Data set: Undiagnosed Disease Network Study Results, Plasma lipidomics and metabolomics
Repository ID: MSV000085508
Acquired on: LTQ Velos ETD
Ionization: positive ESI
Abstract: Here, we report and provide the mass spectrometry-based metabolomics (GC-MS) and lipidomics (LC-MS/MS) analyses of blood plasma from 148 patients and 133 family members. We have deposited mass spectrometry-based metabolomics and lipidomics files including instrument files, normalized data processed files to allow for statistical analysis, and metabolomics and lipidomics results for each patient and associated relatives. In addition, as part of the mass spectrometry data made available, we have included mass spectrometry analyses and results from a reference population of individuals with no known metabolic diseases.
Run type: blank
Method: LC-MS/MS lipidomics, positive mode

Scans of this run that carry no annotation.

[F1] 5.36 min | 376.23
359.1863(100.0),
157.0758(48.5),
99.0646(29.5),
341.1949(27.7),
358.3355(25.4),
113.1432(12.1),
169.1725(8.2),
123.1371(6.8),
299.2253(6.8),
115.1352(6.1)

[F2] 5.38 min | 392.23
375.1445(100.0),
374.2476(70.0),
157.0171(32.3),
113.0358(32.0),
357.2132(29.0),
99.0276(22.4),
123.0568(15.5),
97.0994(14.7),
115.0512(11.7),
373.4275(11.3)

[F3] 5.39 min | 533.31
474.8712(100.0),
288.9091(23.1),
347.9226(22.4),
492.8814(19.5),
415.8587(13.7),
300.9085(13.6),
322.9162(12.0),
97.0647(10.4),
304.9026(10.1),
317.9116(8.7)

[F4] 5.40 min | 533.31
515.2790(100.0),
516.2619(50.0),
524.7596(38.5),
473.4251(34.9),
475.0211(34.6),
403.2206(21.6),
445.3140(14.7),
489.0890(14.7),
498.2556(14.0),
525.5862(12.8)

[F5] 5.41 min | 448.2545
431.2079(100.0),
448.2570(49.4),
413.1364(38.2),
318.2745(37.8),
430.3579(35.1),
169.0981(28.1),
99.1161(18.9),
115.1431(18.3),
122.9773(15.9),
141.0729(15.1)

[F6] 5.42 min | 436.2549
418.3702(100.0),
419.2311(68.7),
99.0236(39.8),
157.0444(37.2),
401.1966(30.8),
417.4423(28.4),
113.0461(27.1),
123.0629(20.1),
306.1317(18.5),
141.1257(16.6)

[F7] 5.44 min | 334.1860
317.2330(100.0),
316.1644(55.3),
101.1200(35.8),
169.1319(31.4),
171.1632(27.6),
167.1246(26.0),
113.0565(23.7),
299.2568(22.0),
149.1007(20.6),
99.1320(19.8)

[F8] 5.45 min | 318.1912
301.1184(100.0),
157.0543(37.9),
99.0461(18.7),
97.0729(14.5),
300.1766(13.6),
169.0771(10.2),
283.0658(8.7),
113.1011(7.1),
243.2049(6.8),
115.0628(6.4)

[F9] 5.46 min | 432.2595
415.2388(100.0),
397.2701(12.9),
414.2327(11.7),
99.0343(6.2),
127.1346(5.4),
302.3694(5.1),
171.1066(4.7),
157.1565(4.7),
381.2916(4.1),
113.1115(4.1)

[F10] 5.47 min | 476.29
459.2588(100.0),
458.4261(25.9),
441.1886(15.9),
420.2786(13.1),
457.3884(13.1),
346.1675(12.6),
399.0865(11.7),
113.1048(11.0),
122.9832(7.8),
416.2469(5.7)

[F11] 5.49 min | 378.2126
360.2996(100.0),
113.1414(88.7),
99.1070(79.2),
157.1117(77.9),
361.2841(73.8),
115.0287(64.5),
141.0487(55.0),
101.0977(54.5),
248.2298(50.8),
123.1097(50.3)

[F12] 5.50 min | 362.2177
345.1919(100.0),
344.3416(30.2),
97.0860(16.3),
113.1105(15.4),
157.0791(12.6),
327.1898(9.5),
232.2091(7.1),
215.2170(6.6),
123.1379(6.1),
181.2230(5.6)

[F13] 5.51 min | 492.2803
474.4180(100.0),
475.2583(79.0),
362.3045(71.5),
457.3188(33.1),
432.3445(31.7),
113.0439(28.6),
123.0806(28.1),
248.2546(24.5),
111.1197(19.7),
157.0475(19.3)

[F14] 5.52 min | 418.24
401.2109(100.0),
400.1812(24.3),
383.2937(21.2),
341.1215(11.6),
99.0410(10.7),
157.1577(10.1),
373.2141(9.4),
113.0468(7.9),
111.1127(6.1),
139.0980(5.6)

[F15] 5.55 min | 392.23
375.1878(100.0),
374.2697(81.4),
356.9297(35.1),
157.0277(21.7),
99.0462(21.0),
113.0210(19.1),
111.0631(11.8),
332.1677(11.3),
115.0979(11.2),
341.2871(9.9)

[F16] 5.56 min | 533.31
515.3945(100.0),
525.0227(64.3),
516.3134(58.7),
475.1688(36.2),
403.2016(29.1),
473.2436(26.7),
473.9138(22.9),
498.2958(22.3),
445.3983(16.4),
487.3769(15.9)

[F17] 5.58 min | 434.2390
417.2055(100.0),
416.3342(41.6),
399.2049(30.0),
99.0733(22.1),
415.3515(18.1),
157.1637(15.1),
123.0771(14.4),
113.0482(13.6),
304.2241(12.8),
383.2002(10.2)

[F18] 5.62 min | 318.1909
301.1305(100.0),
157.0163(33.3),
99.0190(19.4),
97.0295(15.6),
113.0124(12.3),
300.2912(10.5),
169.1494(10.4),
283.0759(10.0),
115.0645(8.2),
242.9773(7.5)

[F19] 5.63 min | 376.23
359.2079(100.0),
157.0435(46.5),
341.1122(32.7),
99.0184(28.8),
358.4334(27.6),
97.0779(10.8),
113.0969(9.1),
316.1734(7.6),
299.1448(7.5),
111.1267(7.0)

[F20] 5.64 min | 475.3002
459.2501(100.0),
458.4711(22.0),
441.1833(21.4),
420.2775(19.8),
346.2318(11.7),
457.3941(11.2),
157.1105(9.8),
123.0894(9.7),
399.1896(9.0),
112.9901(7.6)

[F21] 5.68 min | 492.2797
475.2744(100.0),
474.3569(92.3),
362.1991(57.0),
432.2885(39.2),
457.3230(37.1),
473.5115(36.5),
123.1330(29.5),
113.0739(20.6),
157.1415(19.9),
111.0626(18.4)

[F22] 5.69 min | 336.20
318.2166(100.0),
319.1982(39.0),
123.1164(13.4),
115.1548(13.1),
278.0543(11.8),
248.1775(11.2),
290.2426(10.9),
204.1649(10.3),
300.3667(9.9),
99.0885(7.7)

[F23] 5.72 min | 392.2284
375.1788(100.0),
374.3141(73.8),
357.2490(30.6),
113.0431(30.1),
99.0178(29.7),
157.0766(28.7),
341.2389(16.9),
111.0768(15.8),
123.0497(14.2),
115.0226(13.1)

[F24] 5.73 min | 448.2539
431.2820(100.0),
430.4132(42.6),
318.2417(37.6),
169.0907(29.6),
413.2302(26.9),
99.0514(19.9),
403.3703(16.4),
157.1313(14.2),
113.0837(12.8),
371.3648(10.5)

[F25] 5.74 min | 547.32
529.3883(100.0),
530.3062(81.2),
487.3468(37.7),
417.2260(34.2),
512.4470(21.4),
489.2776(19.2),
538.7045(17.2),
528.6005(15.6),
459.2456(12.2),
503.3532(9.6)

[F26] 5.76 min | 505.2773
489.2703(100.0),
488.3785(89.0),
471.2652(46.1),
376.2466(45.2),
157.0045(37.4),
431.2612(26.1),
123.0480(24.8),
487.3512(23.9),
446.3334(19.6),
111.0798(18.2)

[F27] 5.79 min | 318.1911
301.1886(100.0),
157.1290(38.4),
99.0368(20.7),
97.0521(15.7),
283.1161(11.5),
169.0551(11.0),
113.0989(9.4),
243.1486(9.2),
109.1295(7.9),
115.0627(6.5)

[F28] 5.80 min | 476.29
459.2726(100.0),
458.4009(24.5),
420.2532(17.5),
441.3482(16.2),
346.2260(11.7),
113.0606(8.7),
123.0650(8.4),
457.3723(8.2),
419.2807(8.0),
399.3490(6.8)

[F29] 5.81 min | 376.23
359.1626(100.0),
157.0431(56.1),
99.0347(44.1),
358.3310(39.6),
341.1567(35.2),
97.0309(13.4),
113.0490(12.1),
169.0480(11.9),
123.1377(9.4),
298.9748(8.6)

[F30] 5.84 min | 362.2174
345.2623(100.0),
99.0573(27.5),
344.2148(23.7),
113.1412(14.5),
157.0199(12.8),
115.1214(11.6),
111.1252(7.0),
327.1602(7.0),
302.3108(5.7),
125.1356(5.1)

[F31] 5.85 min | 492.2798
475.2476(100.0),
474.3559(84.3),
362.1941(47.8),
432.3276(36.7),
457.3375(30.2),
123.0719(21.9),
113.0566(18.5),
111.0748(15.5),
428.9967(14.8),
157.1031(13.4)

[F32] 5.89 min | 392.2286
375.2864(100.0),
374.3406(93.9),
157.1511(28.6),
357.2325(28.0),
113.1197(24.2),
97.0877(20.0),
99.0628(19.7),
123.0828(16.3),
332.3044(15.2),
356.0719(13.4)

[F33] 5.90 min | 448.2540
431.2174(100.0),
430.3313(33.1),
413.2193(30.2),
169.0406(28.2),
318.2368(22.4),
115.1353(15.8),
123.0931(14.8),
141.0741(14.8),
99.1303(14.0),
403.3391(11.8)

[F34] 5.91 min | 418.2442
401.3026(100.0),
363.1699(33.7),
402.3049(28.7),
359.2425(20.2),
383.3163(13.3),
361.1706(11.3),
373.2703(10.0),
384.1718(8.0),
331.3183(7.5),
275.2332(6.6)

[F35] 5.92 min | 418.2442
401.2450(100.0),
400.3655(24.2),
383.2914(22.1),
99.0696(11.9),
157.1754(8.8),
341.2603(8.7),
113.1270(7.5),
123.1276(6.0),
358.2948(5.3),
111.0250(5.3)

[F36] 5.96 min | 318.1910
301.0422(100.0),
157.0414(33.4),
99.0478(19.6),
97.0384(11.6),
169.1728(9.2),
109.0866(6.8),
113.0328(6.6),
283.1263(6.5),
115.0874(6.0),
101.1396(5.9)

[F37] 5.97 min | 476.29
459.2348(100.0),
420.2332(39.5),
458.4424(28.9),
441.2949(22.0),
346.3082(14.2),
123.0288(10.9),
419.1831(9.0),
457.4367(8.8),
157.0123(8.6),
399.1048(8.0)

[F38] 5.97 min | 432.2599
415.1557(100.0),
397.3382(10.0),
302.2111(5.8),
113.0651(5.0),
381.3219(4.9),
99.0057(4.4),
355.1833(4.3),
123.1516(4.2),
413.7195(3.8),
111.1103(3.5)

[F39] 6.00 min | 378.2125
378.2122(100.0),
115.0282(60.7),
361.2313(57.0),
360.2706(56.6),
99.0943(53.4),
248.1842(41.1),
97.0715(41.1),
113.0635(34.7),
123.0996(32.1),
157.1261(29.6)

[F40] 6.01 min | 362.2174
345.2233(100.0),
344.3961(37.4),
99.1028(21.0),
157.0429(18.8),
113.0685(18.8),
123.1138(14.8),
115.0405(12.4),
101.0979(10.8),
215.1584(10.7),
111.1512(10.2)

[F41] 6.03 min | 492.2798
474.2947(100.0),
475.2400(91.2),
362.2816(55.6),
113.0305(32.1),
457.2068(30.5),
123.0112(30.4),
432.3134(24.9),
157.1260(22.2),
473.3912(21.4),
456.3507(18.5)

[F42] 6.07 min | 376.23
359.1776(100.0),
157.0305(47.1),
341.2551(36.8),
99.0951(34.2),
358.3028(33.3),
97.0326(13.2),
113.1380(9.6),
169.1657(8.4),
115.0424(6.8),
123.1525(6.7)

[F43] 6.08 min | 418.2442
360.8394(100.0),
401.3031(4.2),
363.1721(4.0),
307.1091(3.6),
335.8330(3.4)

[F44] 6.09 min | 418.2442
401.3297(100.0),
363.1557(44.8),
402.2058(31.9),
359.2354(15.6),
373.3526(13.9),
331.2999(13.8),
361.0934(12.5),
383.3014(11.0),
384.2518(9.8),
305.2243(6.0)

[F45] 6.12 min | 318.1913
301.0089(100.0),
157.0148(28.1),
99.0716(19.3),
97.0360(11.3),
283.1324(8.8),
169.1000(8.7),
115.0417(8.6),
243.1586(7.1),
113.0411(7.1),
101.0534(6.4)

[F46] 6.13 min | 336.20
336.1961(100.0),
318.1846(55.6),
319.2239(20.0),
290.1736(7.6),
222.1776(7.1),
123.1040(7.0),
276.1716(5.5),
248.2169(5.1),
97.0834(5.0),
157.0402(4.9)

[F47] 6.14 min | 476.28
459.2865(100.0),
420.2611(48.3),
476.2813(31.4),
458.4051(23.1),
441.2368(22.3),
346.1685(12.9),
419.2921(12.4),
457.4154(10.8),
399.2034(10.2),
113.0217(8.7)

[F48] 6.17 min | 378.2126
360.2562(100.0),
361.2156(69.4),
99.0831(62.3),
115.0857(61.6),
157.1172(52.2),
113.0890(51.3),
248.1766(40.5),
141.1247(31.7),
123.0634(25.8),
101.0529(20.2)

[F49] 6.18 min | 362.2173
345.2759(100.0),
344.2915(38.2),
99.0585(21.7),
157.1137(20.2),
113.0696(17.4),
101.1137(10.9),
115.1108(10.5),
111.1379(9.5),
232.1758(7.2),
343.3650(6.3)

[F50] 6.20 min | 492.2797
474.3992(100.0),
475.2617(98.3),
362.1880(66.3),
432.2416(37.3),
473.4024(31.6),
457.3189(31.1),
123.1646(29.7),
113.0736(28.8),
157.0441(24.0),
248.1760(13.7)

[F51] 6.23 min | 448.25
431.2147(100.0),
430.3829(48.9),
318.2740(38.0),
413.1776(27.3),
403.0883(26.4),
169.0667(24.4),
99.0340(17.9),
115.0596(17.9),
123.0154(17.3),
113.0966(15.3)

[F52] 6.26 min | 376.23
359.2240(100.0),
157.0528(52.4),
341.1315(44.4),
99.0715(34.8),
358.3350(34.3),
97.1098(13.1),
123.0864(9.8),
113.1019(9.6),
299.3214(9.0),
169.1724(8.2)

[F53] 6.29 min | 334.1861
317.1057(100.0),
316.2488(59.5),
97.0234(34.2),
169.1561(30.5),
101.1091(29.5),
113.0785(24.6),
157.0772(20.3),
149.0135(19.8),
115.0489(19.7),
298.9353(19.3)

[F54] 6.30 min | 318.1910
301.0540(100.0),
157.0161(32.0),
99.0208(16.7),
97.0637(11.5),
109.0899(7.6),
169.1293(7.5),
283.0995(7.1),
115.1425(6.1),
113.0114(6.0),
155.1826(5.9)

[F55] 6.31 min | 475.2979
459.2937(100.0),
420.2710(68.0),
458.5507(31.2),
419.2925(17.3),
441.3006(15.2),
457.5617(15.0),
346.2203(11.1),
123.0176(9.3),
399.1927(8.4),
157.0501(8.1)

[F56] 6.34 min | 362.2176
345.2056(100.0),
344.3988(42.3),
99.0570(25.0),
113.1217(24.5),
97.0581(17.9),
157.1510(15.2),
115.1355(10.2),
181.2342(8.4),
123.1248(8.0),
327.1832(7.9)

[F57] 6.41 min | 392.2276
375.2184(100.0),
374.3672(98.2),
157.0923(26.1),
99.1191(25.8),
357.1834(24.6),
113.0657(23.0),
373.3506(15.2),
149.0169(14.9),
97.0926(12.5),
115.1151(12.4)

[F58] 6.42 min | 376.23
359.1996(100.0),
157.0381(45.9),
341.0615(34.9),
99.0770(30.2),
358.3383(30.1),
97.0625(10.9),
113.0749(10.8),
299.0421(9.6),
111.0633(8.0),
123.1221(7.2)

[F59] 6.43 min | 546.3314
529.3326(100.0),
530.3614(53.7),
487.2311(18.9),
417.2304(18.6),
511.3883(13.1),
459.2964(10.7),
489.2794(10.0),
512.3554(9.8),
538.5886(9.2),
473.3496(8.1)

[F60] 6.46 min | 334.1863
317.2448(100.0),
316.2647(62.4),
169.1750(27.8),
101.0377(26.3),
171.1561(25.4),
115.0289(23.9),
299.2178(19.9),
99.0430(19.9),
274.1534(16.9),
111.1314(16.4)

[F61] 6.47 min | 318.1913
301.1591(100.0),
157.0632(32.2),
99.0665(18.5),
97.0681(11.1),
300.3454(10.8),
169.0767(10.3),
283.1983(10.1),
113.1512(7.3),
243.1860(6.4),
109.0838(6.3)

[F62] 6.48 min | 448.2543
431.2160(100.0),
430.3552(36.0),
318.1924(34.7),
413.2428(27.4),
169.1442(21.6),
141.1084(20.5),
403.3047(17.6),
115.0554(17.3),
290.1086(16.4),
113.0694(15.9)

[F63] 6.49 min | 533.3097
515.3220(100.0),
524.7991(34.5),
473.2050(33.5),
516.2381(27.6),
475.1429(23.6),
403.1258(15.8),
497.4354(12.9),
487.3649(11.1),
445.3607(10.9),
498.3535(8.9)

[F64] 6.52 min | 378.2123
361.1538(100.0),
360.2851(96.7),
115.1289(72.3),
99.0371(43.6),
97.1233(41.6),
157.1610(40.5),
113.1385(34.1),
123.0538(29.6),
248.1826(21.1),
101.0441(20.5)

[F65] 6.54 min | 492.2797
474.3368(100.0),
475.2509(71.0),
362.3013(48.9),
432.1454(31.2),
473.4270(30.6),
457.2910(25.0),
157.0414(18.5),
113.1360(15.0),
483.9466(13.6),
123.1107(13.3)

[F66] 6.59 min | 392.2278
374.3201(100.0),
375.2357(74.4),
357.2756(25.5),
157.0810(24.9),
113.0553(22.0),
99.1112(18.4),
97.0896(17.6),
262.2283(14.1),
332.2876(12.2),
149.0697(11.3)

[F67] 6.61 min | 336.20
318.2979(100.0),
319.2379(36.7),
300.2954(14.8),
276.1713(12.4),
123.0932(8.5),
222.2226(8.1),
164.1136(7.0),
206.1703(6.1),
248.2483(5.3),
294.3122(5.2)

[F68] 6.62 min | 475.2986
459.2951(100.0),
458.5085(30.4),
420.2437(25.9),
457.4395(17.0),
441.2950(15.8),
346.2705(11.8),
419.2878(8.3),
113.0094(8.1),
157.0163(7.7),
399.2880(7.2)

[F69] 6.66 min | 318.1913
301.1529(100.0),
157.0638(41.7),
99.0710(21.8),
97.1219(12.8),
169.0707(10.5),
115.0672(9.7),
283.2393(9.5),
113.0604(9.3),
109.0723(8.0),
243.0606(7.4)

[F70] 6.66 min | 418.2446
360.8392(100.0),
401.3061(7.1),
123.0804(5.9),
109.1011(4.8),
331.2985(4.2),
137.0959(3.3)

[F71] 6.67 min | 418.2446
401.3156(100.0),
402.2052(26.3),
363.1193(21.5),
331.3655(17.8),
359.2524(16.3),
361.1030(13.6),
383.2954(11.4),
373.3351(10.3),
384.2211(7.3),
391.2247(7.3)

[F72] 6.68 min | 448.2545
431.2778(100.0),
430.3329(52.1),
318.2169(31.3),
413.1931(28.3),
141.1742(27.3),
403.2355(26.8),
169.0695(25.9),
99.0716(22.5),
290.2449(21.7),
123.0908(15.8)

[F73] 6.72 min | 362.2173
345.2467(100.0),
344.3275(33.4),
99.1180(20.6),
97.1236(19.2),
113.1276(15.4),
157.0231(12.4),
327.1755(11.1),
101.1169(10.7),
115.1560(8.9),
111.1466(7.9)

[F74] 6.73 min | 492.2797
474.4087(100.0),
475.2417(69.4),
362.2299(56.8),
473.4658(33.3),
457.2191(29.7),
432.3096(29.4),
447.3486(19.2),
483.7168(18.6),
123.1666(17.6),
113.0824(15.5)

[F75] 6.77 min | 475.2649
459.2816(100.0),
458.3576(21.3),
441.2542(16.4),
457.4082(12.7),
346.2218(9.0),
157.0371(7.8),
420.3467(7.0),
113.0068(6.8),
123.0999(6.4),
416.2153(5.4)

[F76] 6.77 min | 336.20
318.2084(100.0),
164.1071(70.8),
318.2463(65.2),
137.0961(52.2),
97.0648(50.1),
123.0806(49.7),
222.1479(49.0),
138.0919(34.6),
204.1368(34.1),
95.0849(32.9)

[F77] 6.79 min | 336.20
318.2806(100.0),
319.2568(45.0),
300.2682(16.5),
276.1153(15.8),
164.2066(14.1),
222.2401(12.4),
123.1486(10.1),
99.1307(9.9),
248.2447(9.7),
290.1677(9.6)

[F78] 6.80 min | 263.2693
132.0952(100.0),
245.1922(43.3),
217.1483(5.0),
205.1790(4.6),
123.0808(4.2),
203.1627(3.8),
227.1626(3.3),
221.2202(3.1)

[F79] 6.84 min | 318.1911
301.1553(100.0),
157.0499(30.6),
99.0425(19.8),
300.3216(12.0),
97.0805(11.4),
169.0752(8.3),
283.1654(7.9),
113.1122(7.5),
155.0976(6.2),
115.0612(5.9)

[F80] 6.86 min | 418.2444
401.2929(100.0),
363.2449(52.6),
402.1814(23.5),
359.2867(13.7),
331.3489(10.6),
361.2989(10.6),
383.2301(8.4),
373.3447(8.1),
123.1384(7.4),
305.2131(5.8)

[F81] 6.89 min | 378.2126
360.3059(100.0),
361.1991(61.8),
99.0635(41.6),
248.1645(30.1),
115.1114(27.6),
123.0513(25.6),
101.0404(25.2),
157.1387(23.5),
97.1290(23.0),
111.1485(22.7)

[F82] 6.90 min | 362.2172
345.2006(100.0),
344.1807(37.1),
99.1027(21.8),
157.1279(13.8),
113.1258(11.6),
123.0838(10.0),
101.1266(9.9),
302.1668(9.7),
327.2685(8.6),
285.1791(6.8)

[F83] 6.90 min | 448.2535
431.2238(100.0),
430.3648(62.4),
413.2106(36.0),
318.2026(30.8),
169.0531(24.1),
290.2659(24.0),
289.1013(21.9),
157.1526(19.5),
115.1251(19.4),
403.0610(19.4)

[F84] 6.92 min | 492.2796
474.4452(100.0),
475.3263(73.0),
362.2292(39.8),
432.2970(29.6),
457.2812(21.4),
483.8416(19.9),
404.3354(13.9),
123.1293(13.3),
157.0834(12.0),
403.3415(11.8)

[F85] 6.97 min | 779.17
762.1326(100.0),
686.0898(23.9),
553.9868(12.1),
642.0480(10.3),
760.8580(4.8),
649.4189(4.1),
730.2823(3.7)

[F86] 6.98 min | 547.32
529.4085(100.0),
530.3497(70.7),
528.6907(21.5),
487.3732(19.0),
417.1796(16.8),
489.2763(14.8),
459.3686(12.6),
503.3476(9.3),
511.3991(9.2),
512.3658(8.4)

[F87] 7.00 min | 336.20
318.2388(100.0),
319.2086(41.5),
276.1974(13.8),
222.1910(12.1),
115.1098(10.1),
300.2430(8.6),
97.0944(8.5),
248.2143(8.4),
290.2141(7.5),
164.1938(6.7)

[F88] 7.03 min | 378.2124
378.2136(100.0),
360.2882(76.6),
361.2446(55.8),
157.0405(38.8),
248.1482(32.4),
115.0981(30.9),
113.0174(24.4),
111.0785(23.2),
97.0565(22.7),
99.1017(21.5)

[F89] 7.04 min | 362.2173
345.1729(100.0),
344.2855(35.5),
99.0354(22.2),
113.1254(20.5),
97.0261(13.3),
157.0241(12.3),
123.0846(11.1),
327.1837(10.9),
111.0497(9.4),
343.2072(9.1)

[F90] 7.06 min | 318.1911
301.1262(100.0),
157.0500(31.2),
99.1143(18.2),
169.0981(14.7),
300.1647(14.5),
97.0345(10.6),
243.1010(9.5),
283.2256(8.8),
101.0476(7.7),
115.0853(7.6)

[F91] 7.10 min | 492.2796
474.4255(100.0),
475.2997(70.0),
362.2519(32.8),
432.4114(27.3),
473.4294(24.9),
123.0207(19.3),
457.2790(18.3),
111.0746(17.6),
115.0311(14.4),
113.1062(13.5)

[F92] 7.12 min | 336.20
318.2232(100.0),
319.1463(50.1),
276.2037(16.0),
278.1176(14.2),
300.1966(14.0),
123.1363(12.6),
115.1031(12.5),
301.2632(9.2),
164.1762(7.4),
111.1016(6.0)

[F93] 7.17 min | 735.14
718.0801(100.0),
686.0461(12.7),
605.2896(4.5),
716.6261(4.3)

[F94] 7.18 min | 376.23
359.1761(100.0),
157.0400(46.3),
99.0317(32.2),
341.1711(31.2),
358.2878(30.4),
169.0732(10.5),
113.0436(10.2),
299.2231(9.0),
97.0882(8.5),
115.1255(7.7)

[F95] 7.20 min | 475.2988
459.2838(100.0),
420.2722(48.7),
458.4058(20.6),
441.3206(15.6),
419.3326(12.3),
457.3799(11.3),
346.2844(8.5),
399.1578(7.5),
123.0561(7.4),
157.1107(5.8)

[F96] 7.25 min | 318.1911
301.1733(100.0),
157.0856(34.2),
99.0408(18.8),
97.1253(14.8),
300.3270(10.5),
113.1081(10.3),
243.0184(9.6),
283.0807(8.9),
115.0930(8.0),
169.0602(7.3)

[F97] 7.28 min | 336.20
318.2086(100.0),
97.0645(56.1),
222.1485(51.0),
95.0855(50.1),
99.0447(46.0),
153.0918(45.3),
131.0699(44.5),
254.9942(44.2),
164.1047(43.3),
164.9316(39.6)

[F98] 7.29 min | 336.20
318.2472(100.0),
319.2395(46.6),
276.1603(14.7),
300.3300(11.6),
222.1802(11.5),
97.0456(9.7),
290.2345(7.9),
115.1292(7.1),
248.1811(6.7),
164.0561(6.5)

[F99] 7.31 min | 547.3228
529.4192(100.0),
530.3503(73.1),
487.2790(21.9),
417.3127(21.1),
528.5973(17.6),
459.3456(14.6),
489.2669(12.4),
511.4786(12.0),
512.4603(11.8),
503.3351(8.7)

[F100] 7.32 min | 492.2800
474.4651(100.0),
475.2986(62.2),
362.2749(32.5),
432.2979(28.0),
457.2595(25.4),
483.8284(24.7),
123.1214(16.0),
157.1250(15.0),
113.0464(14.7),
447.4203(14.0)

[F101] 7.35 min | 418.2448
401.3854(100.0),
363.2403(42.4),
402.2442(23.3),
331.2935(18.8),
383.2639(11.2),
359.2544(10.6),
361.1504(9.5),
373.3414(8.2),
400.7135(7.6),
275.2618(6.9)

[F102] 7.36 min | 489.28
471.2251(100.0),
472.1693(39.7),
480.9554(37.2),
429.2315(17.9),
445.3434(12.8),
453.3262(12.7),
443.3189(11.4),
401.2704(11.3),
454.3702(9.8),
431.2750(9.2)

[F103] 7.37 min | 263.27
132.1384(100.0),
104.9922(10.8),
245.1535(9.2),
245.2269(6.6),
245.1175(5.5),
123.0807(5.0),
137.0964(4.3),
217.1594(3.9),
203.1064(3.6),
217.1221(3.4)

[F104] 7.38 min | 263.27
132.0921(100.0),
245.1787(37.7),
203.1280(4.0),
217.1781(3.5)

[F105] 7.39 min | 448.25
431.2935(100.0),
430.4421(55.2),
290.1669(45.9),
413.2493(38.8),
318.1697(33.5),
169.1786(31.1),
99.1175(24.4),
289.2153(20.7),
429.4583(19.7),
403.2327(17.2)

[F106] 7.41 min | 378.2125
360.2361(100.0),
361.1562(75.7),
157.1043(43.4),
99.0242(35.8),
248.1857(34.4),
114.9971(33.7),
113.0795(32.6),
97.0745(32.2),
141.0968(30.0),
123.0473(26.2)

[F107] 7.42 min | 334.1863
97.0645(100.0),
115.0751(98.3),
113.0598(82.0),
101.0593(67.7),
99.0435(50.7),
316.1921(47.4),
111.0449(46.0),
109.0646(43.7),
215.1268(42.8),
131.0707(39.3)

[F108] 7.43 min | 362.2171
345.1682(100.0),
344.3374(44.7),
99.1313(21.9),
157.0821(16.4),
113.1321(14.8),
97.1347(12.7),
327.1633(10.9),
123.0173(9.7),
215.0704(9.2),
232.1130(9.1)

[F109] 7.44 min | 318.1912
301.0767(100.0),
157.0514(29.1),
99.0857(18.9),
97.0741(11.4),
169.1463(8.7),
283.2344(7.6),
242.9571(6.8),
101.1098(6.1),
109.1406(5.2),
123.0930(5.1)

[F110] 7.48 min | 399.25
299.1429(100.0),
199.0457(14.4),
381.2367(6.9)

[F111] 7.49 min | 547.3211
529.4280(100.0),
530.3624(53.2),
528.6740(19.3),
417.3186(16.8),
511.3090(16.2),
489.3423(15.2),
487.3437(14.2),
459.3562(12.6),
512.3098(11.2),
503.1380(10.8)

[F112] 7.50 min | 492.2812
474.3898(100.0),
475.3325(81.4),
362.2726(42.3),
432.1451(40.7),
473.4889(37.4),
457.3266(24.1),
447.3600(23.1),
404.3726(20.3),
456.6665(16.7),
111.0993(16.3)

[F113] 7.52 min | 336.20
318.2084(100.0),
319.1501(56.0),
276.0844(18.3),
123.1570(10.8),
115.0837(9.2),
294.3407(7.8),
101.1181(7.5),
206.2266(7.4),
97.0982(6.7),
95.0297(6.7)

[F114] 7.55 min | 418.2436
401.3022(100.0),
363.2122(30.8),
402.2849(30.4),
331.3679(13.9),
359.2577(13.3),
383.3907(11.1),
384.3061(9.2),
361.2948(8.9),
373.3194(8.6),
127.1359(7.3)

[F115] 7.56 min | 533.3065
515.3744(100.0),
524.8544(44.9),
473.3628(33.5),
516.3435(30.6),
475.2184(23.4),
403.2382(23.2),
445.2170(16.5),
514.5140(13.1),
489.3117(11.7),
497.3995(11.7)

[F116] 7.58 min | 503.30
485.3716(100.0),
486.3140(60.1),
443.2509(17.5),
415.2040(13.4),
445.2120(12.0),
467.2151(9.7),
494.3870(9.5),
457.4241(9.2),
468.2564(9.0),
484.4300(8.9)

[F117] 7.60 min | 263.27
132.1305(100.0),
245.1669(32.6),
217.1442(3.4),
203.1830(3.3),
205.1647(3.3)

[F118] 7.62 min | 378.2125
360.3445(100.0),
361.2577(83.6),
99.0533(66.2),
248.2087(38.2),
157.0798(37.9),
113.0986(31.0),
318.2124(28.2),
115.0581(25.1),
101.0600(20.4),
123.1552(15.3)
